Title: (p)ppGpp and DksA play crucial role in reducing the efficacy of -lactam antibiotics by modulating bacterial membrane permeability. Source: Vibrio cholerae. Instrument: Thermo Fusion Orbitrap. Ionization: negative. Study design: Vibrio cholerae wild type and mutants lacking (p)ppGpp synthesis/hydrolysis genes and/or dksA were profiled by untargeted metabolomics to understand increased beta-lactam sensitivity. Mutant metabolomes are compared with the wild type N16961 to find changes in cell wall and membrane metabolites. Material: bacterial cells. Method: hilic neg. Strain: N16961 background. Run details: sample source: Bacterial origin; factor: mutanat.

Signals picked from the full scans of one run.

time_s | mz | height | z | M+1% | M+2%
148 | 132.886 | 1.4e4 | - | - | -
148 | 185.118 | 1.3e4 | - | - | -
148 | 173.040 | 1.3e4 | - | - | -
148 | 201.077 | 1.2e4 | - | - | -
148 | 148.061 | 1.1e4 | - | - | -
148 | 312.172 | 1.1e4 | - | - | -
148 | 185.082 | 1.1e4 | - | - | -
148 | 202.960 | 1.1e4 | - | - | -
148 | 159.103 | 9.8e3 | - | - | -
148 | 161.009 | 9.7e3 | - | - | -
148 | 113.061 | 8.2e3 | - | - | -
148 | 171.077 | 7.9e3 | - | - | -
148 | 225.186 | 7.2e3 | - | - | -
148 | 175.061 | 6.5e3 | - | - | -
148 | 111.009 | 5.6e3 | - | - | -
148 | 183.103 | 4.9e3 | - | - | -
150 | 195.087 | 4.6e4 | - | - | -
150 | 482.559 | 4.2e4 | - | - | -
150 | 336.692 | 3.8e4 | - | - | -
150 | 173.005 | 3.7e4 | - | - | -
150 | 165.019 | 3.6e4 | - | - | -
150 | 157.087 | 3.6e4 | - | - | -
150 | 201.113 | 2.8e4 | - | - | -
150 | 166.836 | 2.7e4 | - | - | -
150 | 410.624 | 2.5e4 | - | - | -
150 | 132.900 | 2.3e4 | - | - | -
150 | 262.759 | 2.1e4 | - | - | -
150 | 168.858 | 2.0e4 | - | - | -
150 | 246.099 | 1.9e4 | - | - | -
150 | 92.025 | 1.8e4 | - | - | -
150 | 137.892 | 1.8e4 | - | - | -
150 | 128.999 | 1.5e4 | - | - | -
150 | 158.847 | 1.3e4 | - | - | -
150 | 161.842 | 1.2e4 | - | - | -
150 | 172.098 | 1.2e4 | - | - | -
150 | 436.001 | 1.1e4 | - | - | -
150 | 136.893 | 9.9e3 | - | - | -
150 | 143.035 | 9.0e3 | - | - | -
150 | 124.040 | 8.8e3 | - | - | -
150 | 261.093 | 7.8e3 | - | - | -
150 | 110.025 | 7.6e3 | - | - | -
150 | 325.092 | 7.4e3 | - | - | -
150 | 163.839 | 7.3e3 | - | - | -
150 | 181.072 | 6.4e3 | - | - | -
150 | 339.799 | 5.6e3 | - | - | -
150 | 199.098 | 4.8e3 | - | - | -
152 | 318.873 | 5.2e4 | - | - | -
152 | 318.720 | 3.7e4 | - | - | -
152 | 304.896 | 3.4e4 | - | - | -
152 | 302.899 | 3.4e4 | - | - | -
152 | 266.923 | 3.1e4 | - | - | -
152 | 155.866 | 3.0e4 | - | - | -
152 | 422.328 | 2.7e4 | - | - | -
152 | 155.911 | 2.4e4 | - | - | -
152 | 83.025 | 2.4e4 | - | - | -
152 | 166.860 | 2.2e4 | - | - | -
152 | 141.019 | 2.1e4 | - | - | -
152 | 322.868 | 2.0e4 | - | - | -
152 | 268.920 | 2.0e4 | - | - | -
152 | 244.941 | 1.6e4 | - | - | -
152 | 306.893 | 1.3e4 | - | - | -
152 | 288.922 | 1.3e4 | - | - | -
152 | 192.959 | 9.3e3 | - | - | -
152 | 173.118 | 6.8e3 | - | - | -
154 | 217.003 | 5.3e4 | - | - | -
154 | 406.630 | 4.4e4 | - | - | -
154 | 284.894 | 4.2e4 | - | - | -
154 | 153.868 | 3.8e4 | - | - | -
154 | 257.114 | 3.5e4 | - | - | -
154 | 190.018 | 3.0e4 | - | - | -
154 | 314.726 | 2.9e4 | - | - | -
154 | 300.193 | 2.2e4 | - | - | -
154 | 227.033 | 1.9e4 | - | - | -
154 | 286.925 | 1.8e4 | - | - | -
154 | 157.908 | 1.6e4 | - | - | -
154 | 118.918 | 1.5e4 | - | - | -
154 | 136.028 | 1.5e4 | - | - | -
154 | 201.025 | 1.5e4 | - | - | -
154 | 112.988 | 1.4e4 | - | - | -
154 | 478.565 | 1.4e4 | - | - | -
154 | 503.301 | 1.3e4 | - | - | -
154 | 160.844 | 1.2e4 | - | - | -
154 | 489.661 | 1.1e4 | - | - | -
154 | 240.065 | 9.3e3 | - | - | -
154 | 130.996 | 9.2e3 | - | - | -
154 | 284.062 | 9.1e3 | - | - | -
154 | 257.240 | 8.9e3 | - | - | -
154 | 267.072 | 8.9e3 | - | - | -
154 | 223.119 | 7.9e3 | - | - | -
154 | 114.934 | 6.7e3 | - | - | -
154 | 118.969 | 6.7e3 | - | - | -
154 | 134.866 | 6.7e3 | - | - | -
154 | 229.030 | 6.0e3 | - | - | -
155 | 199.805 | 4.9e4 | - | - | -
155 | 284.268 | 4.4e4 | - | - | -
155 | 218.983 | 3.2e4 | - | - | -
155 | 240.793 | 2.4e4 | - | - | -
155 | 554.495 | 2.0e4 | - | - | -
155 | 238.072 | 1.8e4 | - | - | -
155 | 221.067 | 1.6e4 | - | - | -
155 | 184.061 | 1.6e4 | - | - | -
155 | 303.084 | 1.4e4 | - | - | -
155 | 394.650 | 1.3e4 | - | - | -
155 | 99.045 | 1.3e4 | - | - | -
155 | 281.088 | 1.3e4 | - | - | -
155 | 486.554 | 1.2e4 | - | - | -
155 | 201.802 | 1.0e4 | - | - | -
155 | 487.664 | 8.9e3 | - | - | -
155 | 213.125 | 8.6e3 | - | - | -
155 | 450.612 | 7.8e3 | - | - | -
155 | 192.990 | 7.6e3 | - | - | -
155 | 158.995 | 7.3e3 | - | - | -
155 | 374.682 | 7.0e3 | - | - | -
155 | 213.150 | 6.3e3 | - | - | -
155 | 267.048 | 5.5e3 | - | - | -
157 | 556.492 | 2.5e4 | - | - | -
157 | 244.787 | 1.7e4 | - | - | -
157 | 388.658 | 9.9e3 | - | - | -
157 | 507.937 | 9.6e3 | - | - | -
157 | 203.056 | 7.6e3 | - | - | -
157 | 415.729 | 6.9e3 | - | - | -
157 | 112.051 | 6.4e3 | - | - | -
157 | 170.855 | 6.4e3 | - | - | -
159 | 125.001 | 3.4e4 | - | - | -
159 | 232.119 | 1.9e4 | - | - | -
159 | 171.028 | 1.8e4 | - | - | -
159 | 147.030 | 1.8e4 | - | - | -
159 | 126.998 | 1.2e4 | - | - | -
159 | 213.889 | 1.2e4 | - | - | -
159 | 618.445 | 8.6e3 | - | - | -
159 | 236.890 | 7.5e3 | - | - | -
159 | 302.746 | 7.4e3 | - | - | -
159 | 565.591 | 5.5e3 | - | - | -
161 | 146.983 | 4.3e4 | - | - | -
161 | 164.954 | 4.2e4 | - | - | -
161 | 172.986 | 3.7e4 | - | - | -
161 | 201.038 | 3.0e4 | - | - | -
161 | 558.489 | 2.0e4 | - | - | -
161 | 333.094 | 2.0e4 | - | - | -
161 | 434.004 | 1.6e4 | - | - | -
161 | 160.061 | 1.5e4 | - | - | -
161 | 155.046 | 1.5e4 | - | - | -
161 | 320.717 | 1.5e4 | - | - | -
161 | 148.980 | 1.4e4 | - | - | -
161 | 386.752 | 1.3e4 | - | - | -
161 | 356.121 | 1.3e4 | - | - | -
161 | 310.822 | 1.2e4 | - | - | -
161 | 263.019 | 1.1e4 | - | - | -
161 | 89.014 | 1.1e4 | - | - | -
161 | 215.886 | 8.1e3 | - | - | -
161 | 454.102 | 7.5e3 | - | - | -
161 | 233.008 | 6.4e3 | - | - | -
163 | 263.081 | 3.4e4 | - | - | -
163 | 208.964 | 2.0e4 | - | - | -
163 | 289.068 | 1.2e4 | - | - | -
163 | 312.820 | 1.1e4 | - | - | -
163 | 285.182 | 9.0e3 | - | - | -
163 | 637.527 | 7.0e3 | - | - | -
163 | 123.902 | 6.2e3 | - | - | -
163 | 422.072 | 6.2e3 | - | - | -
164 | 266.090 | 2.4e4 | - | - | -
164 | 290.161 | 1.7e4 | - | - | -
164 | 182.930 | 1.6e4 | - | - | -
164 | 398.028 | 1.4e4 | - | - | -
164 | 330.204 | 1.3e4 | - | - | -
164 | 509.934 | 1.2e4 | - | - | -
164 | 298.752 | 8.3e3 | - | - | -
164 | 509.579 | 8.1e3 | - | - | -
164 | 225.098 | 7.1e3 | - | - | -
164 | 263.890 | 6.7e3 | - | - | -
164 | 448.614 | 6.3e3 | - | - | -
166 | 171.947 | 3.6e4 | - | - | -
166 | 303.025 | 3.4e4 | - | - | -
166 | 312.095 | 3.3e4 | - | - | -
166 | 230.104 | 2.9e4 | - | - | -
166 | 162.042 | 2.3e4 | - | - | -
166 | 165.077 | 2.3e4 | - | - | -
166 | 329.085 | 1.7e4 | - | - | -
166 | 185.057 | 1.1e4 | - | - | -
166 | 988.108 | 1.1e4 | - | - | -
166 | 544.513 | 1.0e4 | - | - | -
166 | 462.591 | 9.7e3 | - | - | -
166 | 219.845 | 9.7e3 | - | - | -
166 | 261.893 | 9.4e3 | - | - | -
166 | 100.004 | 9.4e3 | - | - | -
166 | 139.975 | 7.4e3 | - | - | -
166 | 694.375 | 6.6e3 | - | - | -
166 | 676.404 | 6.3e3 | - | - | -
166 | 253.827 | 6.0e3 | - | - | -
166 | 169.087 | 5.7e3 | - | - | -
166 | 187.861 | 4.9e3 | - | - | -
168 | 316.723 | 5.0e4 | - | - | -
168 | 271.167 | 4.4e4 | - | - | -
168 | 408.627 | 4.3e4 | - | - | -
168 | 231.045 | 4.2e4 | - | - | -
168 | 480.562 | 3.8e4 | - | - | -
168 | 303.070 | 3.3e4 | - | - | -
168 | 484.557 | 3.0e4 | - | - | -
168 | 392.653 | 2.7e4 | - | - | -
168 | 390.656 | 2.2e4 | - | - | -
168 | 464.588 | 2.2e4 | - | - | -
168 | 404.632 | 2.1e4 | - | - | -
168 | 185.022 | 1.8e4 | - | - | -
168 | 632.422 | 1.6e4 | - | - | -
168 | 215.140 | 1.5e4 | - | - | -
168 | 690.381 | 1.5e4 | - | - | -
168 | 164.058 | 1.4e4 | - | - | -
168 | 538.521 | 1.4e4 | - | - | -
168 | 305.022 | 1.4e4 | - | - | -
168 | 117.929 | 1.3e4 | - | - | -
168 | 251.079 | 1.2e4 | - | - | -
168 | 634.420 | 1.1e4 | - | - | -
168 | 219.088 | 1.1e4 | - | - | -
168 | 986.111 | 1.0e4 | - | - | -
168 | 702.360 | 8.3e3 | - | - | -
168 | 470.580 | 7.8e3 | - | - | -
168 | 189.861 | 7.1e3 | - | - | -
168 | 695.485 | 7.1e3 | - | - | -
168 | 563.594 | 6.8e3 | - | - | -
168 | 711.459 | 6.7e3 | - | - | -
168 | 187.019 | 6.3e3 | - | - | -
168 | 699.480 | 5.4e3 | - | - | -
168 | 715.454 | 4.7e3 | - | - | -
170 | 199.049 | 3.3e4 | - | - | -
170 | 259.816 | 3.0e4 | - | - | -
170 | 202.987 | 2.0e4 | - | - | -
170 | 286.177 | 1.6e4 | - | - | -
170 | 630.425 | 1.6e4 | - | - | -
170 | 468.583 | 1.5e4 | - | - | -
170 | 132.012 | 1.4e4 | - | - | -
170 | 281.055 | 1.0e4 | - | - | -
170 | 209.949 | 9.5e3 | - | - | -
170 | 268.793 | 9.3e3 | - | - | -
170 | 104.954 | 7.3e3 | - | - | -
170 | 500.659 | 7.2e3 | - | - | -
170 | 639.524 | 7.0e3 | - | - | -
170 | 184.927 | 7.0e3 | - | - | -
170 | 141.056 | 6.1e3 | - | - | -
170 | 623.550 | 5.4e3 | - | - | -
171 | 151.026 | 3.1e4 | - | - | -
171 | 91.003 | 3.1e4 | - | - | -
171 | 111.045 | 1.3e4 | - | - | -
171 | 266.796 | 1.1e4 | - | - | -
171 | 300.749 | 1.1e4 | - | - | -
171 | 201.046 | 1.0e4 | - | - | -
171 | 686.386 | 1.0e4 | - | - | -
171 | 140.986 | 9.9e3 | - | - | -
171 | 276.825 | 9.4e3 | - | - | -
171 | 190.072 | 8.9e3 | - | - | -
171 | 342.726 | 8.9e3 | - | - | -
171 | 292.838 | 7.9e3 | - | - | -
171 | 221.843 | 7.6e3 | - | - | -
171 | 972.134 | 7.2e3 | - | - | -
171 | 697.483 | 7.2e3 | - | - | -
171 | 183.103 | 6.9e3 | - | - | -
171 | 258.819 | 6.3e3 | - | - | -
171 | 412.111 | 5.4e3 | - | - | -
171 | 276.864 | 5.3e3 | - | - | -
171 | 187.010 | 5.3e3 | - | - | -
171 | 408.946 | 5.0e3 | - | - | -
173 | 120.928 | 2.4e4 | - | - | -
173 | 102.957 | 1.8e4 | - | - | -
173 | 316.188 | 1.5e4 | - | - | -
173 | 255.124 | 8.5e3 | - | - | -
173 | 133.014 | 8.1e3 | - | - | -
173 | 598.477 | 6.6e3 | - | - | -
173 | 278.862 | 4.8e3 | - | - | -
175 | 421.959 | 2.8e4 | 1 | 20 | 79
175 | 130.051 | 2.5e4 | - | - | -
175 | 117.056 | 1.7e4 | - | - | -
175 | 122.033 | 8.4e3 | - | - | -
175 | 298.141 | 8.2e3 | - | - | -
175 | 290.840 | 7.9e3 | - | - | -
175 | 161.009 | 5.3e3 | - | - | -
175 | 635.529 | 5.2e3 | - | - | -
177 | 201.113 | 2.9e4 | - | - | -
177 | 242.790 | 2.7e4 | - | - | -
177 | 411.108 | 2.6e4 | - | - | -
177 | 466.585 | 2.3e4 | - | - | -
177 | 213.088 | 2.3e4 | - | - | -
177 | 542.515 | 1.6e4 | - | - | -
177 | 201.088 | 1.5e4 | - | - | -
177 | 616.448 | 1.3e4 | - | - | -
177 | 172.061 | 1.3e4 | - | - | -
177 | 612.454 | 8.9e3 | - | - | -
177 | 412.621 | 8.6e3 | - | - | -
177 | 413.105 | 8.2e3 | - | - | -
177 | 992.103 | 8.1e3 | - | - | -
177 | 672.410 | 6.3e3 | - | - | -
177 | 522.547 | 6.0e3 | - | - | -
177 | 343.742 | 5.7e3 | - | - | -
177 | 974.132 | 5.3e3 | - | - | -
179 | 119.947 | 4.0e4 | - | - | -
179 | 357.215 | 3.7e4 | - | - | -
179 | 87.045 | 2.5e4 | - | - | -
179 | 116.072 | 1.8e4 | - | - | -
179 | 540.518 | 1.8e4 | - | - | -
179 | 692.378 | 1.2e4 | - | - | -
179 | 300.869 | 1.1e4 | - | - | -
179 | 282.252 | 1.1e4 | - | - | -
179 | 628.427 | 9.3e3 | - | - | -
179 | 361.713 | 9.0e3 | - | - | -
179 | 674.407 | 8.3e3 | - | - | -
179 | 710.349 | 7.3e3 | - | - | -
179 | 116.080 | 7.3e3 | - | - | -
179 | 990.106 | 6.8e3 | - | - | -
179 | 314.731 | 6.4e3 | - | - | -
179 | 326.209 | 6.2e3 | - | - | -
179 | 780.287 | 6.1e3 | - | - | -
179 | 583.511 | 5.3e3 | - | - | -
179 | 600.474 | 4.9e3 | - | - | -
179 | 562.484 | 4.7e3 | - | - | -
180 | 292.036 | 4.6e4 | - | - | -
180 | 384.251 | 2.2e4 | - | - | -
180 | 217.123 | 1.3e4 | - | - | -
180 | 390.204 | 6.6e3 | - | - | -
182 | 88.040 | 5.1e4 | - | - | -
182 | 229.156 | 4.2e4 | - | - | -
182 | 336.159 | 3.8e4 | - | - | -
182 | 99.009 | 3.7e4 | - | - | -
182 | 227.104 | 2.7e4 | - | - | -
182 | 719.487 | 2.4e4 | - | - | -
182 | 148.941 | 1.8e4 | - | - | -
182 | 302.172 | 1.6e4 | - | - | -
182 | 144.030 | 1.5e4 | - | - | -
182 | 158.046 | 1.4e4 | - | - | -
182 | 328.152 | 1.3e4 | - | - | -
182 | 244.083 | 1.1e4 | - | - | -
182 | 96.009 | 8.5e3 | - | - | -
182 | 745.503 | 8.3e3 | - | - | -
182 | 468.248 | 5.1e3 | - | - | -
182 | 136.040 | 4.8e3 | - | - | -
182 | 163.040 | 4.6e3 | - | - | -
184 | 188.093 | 5.0e4 | - | - | -
184 | 444.247 | 4.8e4 | - | - | -
184 | 176.056 | 4.5e4 | - | - | -
184 | 197.009 | 3.6e4 | - | - | -
184 | 103.040 | 2.4e4 | - | - | -
184 | 181.014 | 2.4e4 | - | - | -
184 | 343.199 | 2.0e4 | - | - | -
184 | 272.162 | 1.5e4 | - | - | -
184 | 135.971 | 1.4e4 | - | - | -
184 | 234.999 | 1.3e4 | - | - | -
184 | 72.993 | 9.4e3 | - | - | -
184 | 199.098 | 9.2e3 | - | - | -
184 | 261.113 | 7.4e3 | - | - | -
184 | 216.088 | 7.3e3 | - | - | -
184 | 113.035 | 6.0e3 | - | - | -
186 | 171.030 | 4.7e4 | - | - | -
186 | 165.023 | 4.7e4 | - | - | -
186 | 199.038 | 4.5e4 | - | - | -
186 | 201.124 | 4.2e4 | - | - | -
186 | 229.083 | 3.9e4 | - | - | -
186 | 250.973 | 3.9e4 | - | - | -
186 | 147.030 | 3.7e4 | - | - | -
186 | 154.965 | 3.7e4 | - | - | -
186 | 129.019 | 3.6e4 | - | - | -
186 | 247.098 | 3.5e4 | - | - | -
186 | 191.056 | 3.4e4 | - | - | -
186 | 187.109 | 3.2e4 | - | - | -
186 | 74.025 | 3.2e4 | - | - | -
186 | 163.061 | 3.1e4 | - | - | -
186 | 192.051 | 3.1e4 | - | - | -
186 | 225.088 | 3.1e4 | - | - | -
186 | 243.124 | 2.5e4 | - | - | -
186 | 288.157 | 2.4e4 | - | - | -
186 | 244.130 | 2.3e4 | - | - | -
186 | 173.045 | 2.2e4 | - | - | -
186 | 200.056 | 2.2e4 | - | - | -
186 | 189.040 | 1.9e4 | - | - | -
186 | 649.714 | 1.8e4 | - | - | -
186 | 127.076 | 1.7e4 | - | - | -
186 | 166.051 | 1.7e4 | - | - | -
186 | 269.249 | 1.5e4 | - | - | -
186 | 231.124 | 1.5e4 | - | - | -
186 | 262.093 | 1.4e4 | - | - | -
186 | 187.072 | 1.3e4 | - | - | -
186 | 156.067 | 1.3e4 | - | - | -
186 | 252.970 | 1.2e4 | - | - | -
186 | 277.992 | 1.2e4 | - | - | -
186 | 175.061 | 1.1e4 | - | - | -
186 | 241.108 | 9.1e3 | - | - | -
186 | 212.075 | 8.6e3 | - | - | -
186 | 143.035 | 7.2e3 | - | - | -
186 | 326.903 | 6.6e3 | - | - | -
186 | 398.838 | 6.2e3 | - | - | -
186 | 275.018 | 6.0e3 | - | - | -
187 | 203.965 | 5.0e4 | - | - | -
187 | 185.994 | 4.5e4 | - | - | -
187 | 274.141 | 4.2e4 | - | - | -
187 | 226.012 | 3.4e4 | - | - | -
187 | 206.067 | 2.8e4 | - | - | -
187 | 164.012 | 2.6e4 | - | - | -
187 | 275.901 | 2.3e4 | - | - | -
187 | 211.997 | 2.1e4 | - | - | -
187 | 228.987 | 1.8e4 | - | - | -
187 | 199.969 | 1.8e4 | - | - | -
187 | 191.108 | 1.7e4 | - | - | -
187 | 293.128 | 1.7e4 | - | - | -
187 | 125.097 | 1.7e4 | - | - | -
